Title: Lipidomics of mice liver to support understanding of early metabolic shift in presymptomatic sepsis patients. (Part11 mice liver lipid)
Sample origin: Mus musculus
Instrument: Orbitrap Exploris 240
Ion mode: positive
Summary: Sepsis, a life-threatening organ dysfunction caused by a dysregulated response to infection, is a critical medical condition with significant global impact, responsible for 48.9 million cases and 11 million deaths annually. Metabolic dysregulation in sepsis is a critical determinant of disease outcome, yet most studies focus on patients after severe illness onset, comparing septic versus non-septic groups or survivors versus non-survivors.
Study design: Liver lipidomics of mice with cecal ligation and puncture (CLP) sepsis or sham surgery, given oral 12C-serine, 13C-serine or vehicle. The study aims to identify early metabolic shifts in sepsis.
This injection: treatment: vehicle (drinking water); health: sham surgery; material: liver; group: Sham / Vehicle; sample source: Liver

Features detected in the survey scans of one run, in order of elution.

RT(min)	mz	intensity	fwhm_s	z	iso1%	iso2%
10.44	817.192	1.4e6	7	1	75	66
10.44	775.605	7.2e5	10	-	-	-
10.44	806.568	5.2e5	8	-	-	-
10.44	824.476	2.1e5	5	-	-	-
10.45	807.509	1.7e6	11	1	38	-
10.45	787.530	1.6e6	10	2	123	-
10.45	852.507	1.4e6	14	-	-	-
10.45	1172.305	8.9e5	9	-	-	-
10.45	963.251	5.8e5	10	1	68	76
10.45	1183.799	4.5e5	8	-	-	-
10.45	1190.780	4.4e5	6	-	-	-
10.45	236.168	4.2e5	16	-	-	-
10.45	748.543	3.5e5	10	-	-	-
10.46	769.483	9.8e5	8	-	-	-
10.46	745.621	9.7e5	8	1	53	-
10.46	1006.284	7.6e5	9	-	-	-
10.46	628.537	5.1e5	9	-	-	-
10.46	1193.281	4.5e5	10	1	93	-
10.46	836.530	4.1e5	14	-	-	-
10.46	1023.212	3.8e5	5	-	-	-
10.46	573.490	2.9e5	9	-	-	-
10.46	514.394	2.0e5	6	-	-	-
10.47	774.602	1.6e6	10	-	-	-
10.47	1171.300	1.1e6	7	2	124	-
10.47	782.567	7.8e5	12	1	54	-
10.47	734.571	3.4e5	12	-	-	-
10.47	771.635	3.4e5	8	-	-	-
10.48	203.086	1.1e6	10	-	-	-
10.48	1431.000	6.9e5	6	1	95	-
10.48	999.425	6.4e5	10	-	-	-
10.48	1182.291	6.4e5	10	2	161	-
10.48	875.492	5.3e5	17	-	-	-
10.48	999.181	4.8e5	9	-	-	-
10.48	331.248	4.1e5	11	-	-	-
10.48	837.531	3.9e5	10	-	-	-
10.48	227.448	3.8e5	8	-	-	-
10.48	842.476	3.8e5	17	-	-	-
10.48	827.629	3.7e5	10	-	-	-
10.48	222.113	3.6e5	6	-	-	-
10.48	762.592	3.3e5	12	-	-	-
10.48	835.168	3.2e5	3	-	-	-
10.48	268.978	2.6e5	11	-	-	-
10.49	792.542	1.7e6	12	-	-	-
10.49	630.458	1.0e6	14	1	37	-
10.49	853.507	8.7e5	14	-	-	-
10.49	1021.216	6.9e5	12	-	-	-
10.49	936.461	5.1e5	16	-	-	-
10.49	359.028	5.0e5	10	-	-	-
10.49	650.572	4.5e5	12	-	-	-
10.49	1172.803	4.0e5	10	-	-	-
10.49	355.070	3.4e5	11	-	-	-
10.49	371.102	2.5e5	8	-	-	-
10.50	768.627	1.8e6	10	1	48	-
10.50	1041.334	1.7e6	12	1	83	54
10.50	1040.334	1.5e6	12	-	-	-
10.50	1183.292	8.5e5	8	-	-	-
10.50	1019.215	7.7e5	14	-	-	-
10.50	999.153	7.1e5	10	-	-	-
10.50	806.570	6.1e5	6	-	-	-
10.50	299.062	5.2e5	7	-	-	-
10.50	708.470	4.0e5	4	-	-	-
10.50	790.487	3.9e5	11	-	-	-
10.50	523.450	3.8e5	6	-	-	-
10.50	426.342	2.9e5	14	-	-	-
10.51	1342.926	1.5e6	7	1	86	38
10.51	874.486	1.1e6	18	-	-	-
10.51	748.586	1.1e6	9	1	46	-
10.51	627.533	1.1e6	10	-	-	-
10.51	796.622	6.9e5	10	-	-	-
10.51	1193.784	4.8e5	9	-	-	-
10.51	725.535	4.1e5	7	-	-	-
10.51	926.256	2.4e5	7	-	-	-
10.51	249.576	2.3e5	11	-	-	-
10.53	1370.957	4.3e5	7	1	94	-
10.53	484.385	2.7e5	5	-	-	-
10.53	854.515	2.6e5	15	-	-	-
10.53	665.494	2.4e5	7	-	-	-
10.54	694.496	1.0e6	8	1	59	21
10.54	1032.313	4.2e5	12	-	-	-
10.54	258.098	2.0e5	127	-	-	-
10.55	1022.218	4.8e5	13	-	-	-
10.55	1025.298	4.7e5	13	-	-	-
10.55	797.625	3.7e5	9	-	-	-
10.55	1060.346	3.4e5	5	-	-	-
10.55	361.366	2.2e5	15	-	-	-
10.56	721.507	5.1e5	12	-	-	-
10.56	1045.205	4.8e5	10	-	-	-
10.56	848.509	3.9e5	11	-	-	-
10.56	716.526	2.8e5	4	-	-	-
10.56	242.121	2.5e5	116	-	-	-
10.56	749.548	2.3e5	5	-	-	-
10.56	825.557	2.3e5	5	-	-	-
10.56	212.143	1.6e5	3	-	-	-
10.56	225.132	1.5e5	61	-	-	-
10.56	992.737	1.5e5	5	-	-	-
10.57	812.519	1.4e6	18	-	-	-
10.57	1020.219	6.5e5	14	-	-	-
10.57	1039.314	5.8e5	14	-	-	-
10.57	906.506	2.3e5	3	-	-	-
10.57	828.492	2.2e5	5	-	-	-
10.57	904.470	2.2e5	6	-	-	-
10.57	245.100	2.1e5	42	-	-	-
10.58	820.621	1.1e6	14	1	58	-
10.58	1006.237	2.9e5	3	1	66	-
10.58	227.175	1.9e5	3	-	-	-
10.58	864.459	1.7e5	6	-	-	-
10.58	844.473	1.7e5	4	-	-	-
10.58	432.280	1.6e5	142	-	-	-
10.59	610.625	1.9e5	8	-	-	-
10.60	371.101	2.1e5	96	-	-	-
10.62	816.550	3.5e5	11	-	-	-
10.62	537.535	2.3e5	9	-	-	-
10.63	540.452	4.1e5	13	1	43	-
10.67	984.237	1.0e6	11	1	92	-
10.68	540.535	3.9e5	11	1	38	-
10.69	790.611	3.5e5	22	-	-	-
10.69	1012.263	2.1e5	8	1	79	90
10.69	1041.300	1.7e5	6	-	-	-
10.70	986.236	8.5e5	11	1	59	34
10.71	232.928	1.6e5	148	-	-	-
10.72	214.918	2.8e5	151	-	-	-
10.74	791.615	1.8e5	17	-	-	-
10.79	824.616	6.4e5	18	1	54	17
10.80	862.631	1.7e5	19	-	-	-
10.85	608.525	3.1e5	11	1	49	-
10.85	862.252	2.1e5	9	1	79	-
10.86	835.220	7.7e5	10	1	77	45
10.86	721.594	5.7e5	11	1	25	-
10.86	701.465	2.3e5	9	-	-	-
10.87	788.518	5.2e5	12	1	43	-
10.87	613.481	3.4e5	10	-	-	-
10.87	822.636	3.0e5	13	1	56	-
10.87	660.556	3.0e5	9	-	-	-
10.88	706.579	2.0e5	9	-	-	-
10.89	690.603	1.0e6	9	1	47	13
10.89	617.514	8.2e5	9	1	43	-
10.89	661.553	4.4e5	10	-	-	-
10.89	337.274	2.7e5	11	-	-	-
10.89	629.454	2.2e5	10	1	50	-
10.89	864.249	1.5e5	9	-	-	-
10.90	720.590	1.3e6	12	-	-	-
10.90	834.220	9.6e5	10	-	-	-
10.90	371.241	5.6e5	14	-	-	-
10.90	828.506	4.7e5	11	1	49	15
10.90	850.488	4.2e5	12	1	47	-
10.90	675.567	4.0e5	11	-	-	-
10.90	642.506	3.8e5	8	-	-	-
10.90	648.556	3.5e5	9	1	43	-
10.90	599.502	2.8e5	9	1	42	-
10.90	817.644	2.6e5	10	1	60	-
10.90	1488.101	2.4e5	8	1	83	44
10.90	683.503	2.2e5	8	1	37	-
10.90	912.457	2.0e5	8	1	40	-
10.92	850.571	2.4e5	9	1	58	-
10.93	834.599	1.4e6	11	1	55	-
10.93	782.504	3.4e5	11	1	48	-
10.93	918.473	1.8e5	11	1	51	-
10.94	794.608	7.6e5	12	1	57	-
10.94	838.628	6.3e5	20	-	-	-
10.94	1072.233	1.5e5	25	1	101	100
10.96	771.572	3.8e5	13	1	38	-
10.96	896.569	2.1e5	13	1	48	-
10.98	752.559	9.5e5	11	1	48	13
10.99	776.559	1.6e6	11	1	51	16
11.06	839.633	2.6e5	25	-	-	-
11.08	747.609	6.4e5	18	1	25	-
11.08	670.188	2.7e5	9	1	62	44
11.09	774.253	1.5e5	9	1	69	64
11.11	746.606	1.4e6	18	-	-	-
11.11	968.205	1.5e5	10	1	94	82
11.13	1100.266	1.7e5	26	1	101	-
11.15	1045.204	5.2e5	27	1	92	59
11.18	1044.204	4.9e5	27	-	-	-
11.18	1102.265	1.6e5	24	1	71	50
11.19	806.569	5.8e5	12	1	52	-
11.21	800.617	7.6e5	17	1	50	15
11.26	282.905	3.5e5	150	-	-	-
11.39	862.251	3.9e5	9	1	83	67
11.39	712.289	2.3e5	11	-	-	-
11.39	855.150	1.6e5	11	-	-	-
11.41	713.290	1.8e5	9	1	63	26
11.42	689.513	1.5e5	11	1	69	-
11.47	770.606	1.8e5	13	1	47	-
11.53	634.541	2.9e5	13	1	39	13
11.53	999.635	1.6e5	13	-	-	-
11.54	700.588	7.6e5	9	1	48	-
11.54	796.622	6.7e5	15	1	50	14
11.54	639.497	1.6e5	13	-	-	-
11.55	686.572	1.7e6	8	1	52	-
11.55	985.236	1.9e5	14	-	-	-
11.56	984.236	1.6e5	13	-	-	-
11.57	714.603	2.6e5	10	1	49	20
11.58	782.569	9.6e5	13	1	51	18
11.58	986.236	1.5e5	13	-	-	-
11.61	774.253	1.4e5	18	1	78	56
11.64	660.553	9.0e5	15	-	-	-
11.65	708.512	8.0e5	15	1	53	14
11.65	665.507	6.0e5	16	-	-	-
11.65	681.481	5.0e5	17	1	38	16
11.65	766.611	1.5e5	15	1	59	-
